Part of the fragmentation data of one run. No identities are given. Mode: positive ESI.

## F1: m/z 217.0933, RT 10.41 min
m/z 80.917;28 82.914;5 90.948;21 92.876;4 136.901;2 148.994;3 158.944;4 174.942;6 215.115;2 217.090;100.

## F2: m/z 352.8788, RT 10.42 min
m/z 80.918;38 90.949;32 123.018;36 203.085;30 216.904;23 218.900;24 226.936;26 265.130;16 293.124;19 351.168;100.

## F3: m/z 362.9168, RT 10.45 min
m/z 90.947;40 102.987;14 158.946;73 160.997;15 226.935;100 322.961;16 345.239;16 361.142;53 361.192;29 361.222;38.

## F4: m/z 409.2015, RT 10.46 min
m/z 80.918;35 124.022;44 179.049;100 204.970;35 233.100;36 271.104;45 279.147;51 295.140;31 339.147;66 407.198;99.

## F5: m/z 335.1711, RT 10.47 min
m/z 80.997;10 83.056;14 165.905;13 205.134;10 267.107;19 277.140;19 278.133;11 333.134;14 333.198;14 335.170;100.

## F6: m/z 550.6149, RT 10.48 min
m/z 80.918;20 97.036;9 239.114;11 279.102;10 298.334;100 299.337;11 325.175;12 392.058;9 426.210;14 546.672;9.

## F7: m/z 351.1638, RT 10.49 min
m/z 80.916;28 90.946;23 123.015;22 158.943;19 216.905;25 291.112;19 293.122;25 349.183;56 349.225;19 351.168;100.

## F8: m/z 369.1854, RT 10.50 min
m/z 123.018;43 137.035;41 139.052;24 183.048;25 197.057;24 237.095;21 253.094;22 309.160;26 367.165;100 367.199;50.

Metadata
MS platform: maXis
This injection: run type: blank
Dataset: 20200205 FecalKit LCMS Evaluation
Repository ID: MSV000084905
